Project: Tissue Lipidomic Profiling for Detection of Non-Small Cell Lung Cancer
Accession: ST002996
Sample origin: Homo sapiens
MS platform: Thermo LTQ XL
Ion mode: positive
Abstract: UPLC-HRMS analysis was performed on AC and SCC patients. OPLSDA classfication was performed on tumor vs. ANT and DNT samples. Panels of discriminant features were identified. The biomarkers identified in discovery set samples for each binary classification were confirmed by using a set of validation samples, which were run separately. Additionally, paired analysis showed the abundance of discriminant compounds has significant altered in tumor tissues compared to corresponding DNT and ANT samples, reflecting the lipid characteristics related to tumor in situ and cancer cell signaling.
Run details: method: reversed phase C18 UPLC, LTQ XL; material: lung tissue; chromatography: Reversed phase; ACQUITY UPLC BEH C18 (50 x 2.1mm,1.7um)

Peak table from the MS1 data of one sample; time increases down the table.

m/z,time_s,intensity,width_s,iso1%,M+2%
710.8127,458,1.2e4,14,-,-
811.3297,458,1.2e4,14,-,-
755.3309,458,1.2e4,14,-,-
838.8035,458,1.2e4,10,-,-
689.3382,458,1.2e4,12,-,-
779.9889,458,1.1e4,12,-,-
733.5434,458,1.1e4,10,-,-
734.9247,458,1.1e4,12,-,-
810.1647,458,1.0e4,10,-,-
756.3795,458,1.0e4,10,-,-
837.5794,458,1.0e4,5,-,-
711.7703,458,9.7e3,8,-,-
781.0896,458,9.7e3,5,-,-
690.2524,458,9.4e3,5,-,-
780.9390,458,8.5e3,8,-,-
688.5507,458,8.4e3,8,-,-
709.9468,458,7.5e3,14,-,-
174.1614,458,7.4e3,6,-,-
839.8634,458,7.1e3,5,-,-
756.2815,458,6.9e3,12,-,-
735.8785,458,6.6e3,8,-,-
784.3549,458,6.4e3,8,-,-
838.6363,458,6.1e3,5,-,-
757.3329,458,6.0e3,5,140,-
662.8618,458,5.5e3,5,-,-
683.1020,458,5.5e3,12,-,-
847.2952,458,5.3e3,5,-,-
748.1814,458,5.3e3,5,-,-
725.0052,458,4.8e3,5,-,-
116.1440,459,7.0e3,10,-,-
833.8730,459,5.1e3,5,-,-
784.4485,459,4.8e3,9,-,-
627.5412,460,4.3e4,8,23,-
661.5333,460,1.3e4,9,-,-
712.6803,460,7.2e3,6,-,-
691.1212,460,6.8e3,5,-,-
811.2668,460,6.5e3,9,-,-
227.1662,460,5.5e3,12,-,-
681.2221,460,5.3e3,6,-,-
792.1852,460,4.9e3,6,-,-
760.6379,462,1.8e4,13,-,-
708.8170,462,1.7e4,9,-,-
707.8652,462,1.7e4,9,46,-
707.9151,462,1.7e4,8,-,-
706.9648,462,1.7e4,8,-,-
756.5296,462,1.4e4,6,-,-
708.7664,462,1.2e4,5,66,-
707.0150,462,1.2e4,5,-,-
754.3376,462,1.2e4,8,-,-
711.7205,462,1.2e4,6,-,-
812.4353,462,1.1e4,8,-,-
814.8833,462,1.1e4,5,-,-
680.3251,462,9.8e3,8,-,-
728.0586,462,9.6e3,8,-,-
839.9670,462,9.6e3,8,-,-
791.0608,462,9.6e3,8,-,-
728.9991,462,9.6e3,6,-,-
778.9470,462,9.4e3,8,-,-
679.4767,462,9.4e3,5,-,-
792.1270,462,9.3e3,5,-,-
690.2052,462,9.2e3,8,-,-
709.9081,462,8.9e3,5,-,-
837.6415,462,7.0e3,5,-,-
755.2873,462,6.0e3,6,-,-
757.2771,462,5.2e3,6,-,-
732.5843,463,4.8e4,5,-,-
186.3521,463,1.2e4,7,-,-
668.9384,463,9.7e3,5,-,-
734.7570,463,6.7e3,5,-,-
713.1466,463,5.9e3,8,-,-
788.1160,464,6.3e4,10,19,-
730.6707,464,5.7e4,10,43,-
734.4635,464,5.7e4,10,44,-
784.8922,464,2.6e4,8,-,-
781.5304,464,2.2e4,10,-,-
736.6237,464,2.0e4,10,-,-
783.8410,464,1.9e4,7,-,-
702.6916,464,1.9e4,10,41,-
735.6687,464,1.8e4,11,-,-
737.5804,464,1.7e4,11,-,-
809.6944,464,1.5e4,15,-,-
820.2838,464,1.5e4,10,-,-
713.9767,464,1.5e4,13,-,-
714.8905,464,1.4e4,8,-,-
734.7150,464,1.3e4,7,52,-
738.5390,464,1.3e4,7,-,-
806.3977,464,1.2e4,7,-,-
713.0655,464,1.2e4,11,-,-
782.7926,464,1.1e4,6,-,-
819.1615,464,1.1e4,9,-,-
810.7962,464,1.0e4,7,-,-
712.1557,464,9.3e3,10,-,-
820.1471,464,6.7e3,10,-,-
819.0250,464,5.8e3,10,-,-
784.9513,465,4.9e4,6,59,-
789.1750,465,4.6e4,6,-,-
833.4567,465,4.0e4,9,48,-
835.7625,465,4.0e4,9,49,-
693.3552,465,3.7e4,9,-,-
735.4164,465,3.5e4,6,40,-
729.7267,465,3.5e4,6,39,-
692.4828,465,3.4e4,9,-,-
694.2291,465,3.4e4,9,-,-
783.9001,465,3.1e4,6,-,-
832.3069,465,3.0e4,9,48,-
836.9189,465,2.9e4,9,48,-
790.2363,465,2.9e4,6,-,-
691.6121,465,2.6e4,6,-,-
695.1043,465,2.5e4,6,-,-
441.8598,465,2.2e4,9,-,-
442.3018,465,2.1e4,10,-,-
102.1796,465,2.1e4,9,-,-
102.2289,465,2.1e4,10,-,-
704.4765,465,1.9e4,10,38,-
831.1599,465,1.9e4,6,-,-
838.0777,465,1.9e4,4,-,-
692.5971,465,1.8e4,6,-,-
774.5421,465,1.8e4,8,-,-
821.4086,465,1.7e4,10,-,-
736.3692,465,1.7e4,7,-,-
691.7263,465,1.6e4,6,-,-
728.7835,465,1.6e4,6,-,-
814.5628,465,1.6e4,14,-,-
709.9786,465,1.6e4,14,-,-
709.0749,465,1.6e4,14,-,-
693.4695,465,1.6e4,6,-,-
755.2488,465,1.6e4,12,-,-
690.7428,465,1.6e4,4,-,-
759.8321,465,1.5e4,7,-,-
822.5356,465,1.5e4,10,-,-
753.6041,465,1.5e4,6,-,-
759.7419,465,1.4e4,13,-,-
701.8013,465,1.4e4,10,-,-
782.8512,465,1.4e4,6,-,-
705.3714,465,1.3e4,10,-,-
710.8840,465,1.3e4,12,-,-
791.3013,465,1.2e4,6,-,-
708.1730,465,1.2e4,14,-,-
815.6756,465,1.2e4,14,-,-
823.6648,465,1.1e4,9,-,-
102.0805,465,1.0e4,6,-,-
863.4502,465,8.7e3,6,-,-
807.1871,465,8.6e3,6,-,-
190.0217,465,7.5e3,6,-,-
757.2924,465,7.4e3,7,-,-
710.9365,465,7.3e3,6,-,-
189.7713,466,5.8e4,11,-,-
758.3672,466,3.1e4,14,127,-
759.4726,466,2.8e4,6,-,-
758.8530,466,2.7e4,8,46,-
1493.1369,466,2.5e4,6,-,-
759.3651,466,2.2e4,6,82,-
759.4636,466,2.2e4,12,69,-
759.3788,466,2.2e4,6,-,-
758.3267,466,2.1e4,10,-,-
759.7244,466,2.0e4,12,-,-
758.8960,466,2.0e4,12,-,-
758.3015,466,1.9e4,13,91,-
758.2716,466,1.8e4,14,-,-
837.6096,466,1.8e4,6,-,-
761.0064,466,1.8e4,14,-,-
759.7547,466,1.8e4,6,-,-
758.1683,466,1.6e4,12,-,-
759.7815,466,1.5e4,12,99,-
816.5902,466,1.5e4,9,-,-
758.2484,466,1.5e4,12,150,-
273.5077,466,1.3e4,7,-,-
759.1189,466,1.3e4,7,-,-
758.1428,466,1.3e4,11,-,-
758.9587,466,1.2e4,7,120,-
759.0289,466,9.6e3,7,-,-
206.6849,467,1.0e4,6,-,-
206.8271,467,9.9e3,6,-,-
206.4013,467,9.4e3,6,-,-
806.0907,467,8.5e3,6,-,-
753.6176,467,5.4e3,16,-,-
103.4447,469,6.2e4,10,-,-
453.5132,469,6.1e4,10,-,-
455.3665,469,6.0e4,10,-,-
453.3494,469,5.9e4,10,-,-
103.4626,469,5.9e4,10,-,-
103.6461,469,5.8e4,9,-,-
103.6640,469,5.6e4,9,-,-
455.2016,469,5.5e4,10,-,-
758.9302,469,5.5e4,6,-,-
754.5967,469,4.8e4,7,-,-
759.9313,469,4.4e4,6,64,35
103.5812,469,4.1e4,10,-,-
103.3944,469,3.5e4,10,-,-
453.0518,469,3.4e4,10,-,-
757.9327,469,3.4e4,9,101,-
455.8315,469,3.3e4,9,-,-
103.6968,469,3.3e4,9,-,-
757.2240,469,3.0e4,6,60,-
130.1277,469,2.6e4,6,-,-
130.1987,469,2.5e4,6,-,-
130.2239,469,2.3e4,6,-,-
758.3180,469,2.0e4,13,126,-
758.8592,469,1.8e4,10,74,-
813.4520,469,1.7e4,14,-,-
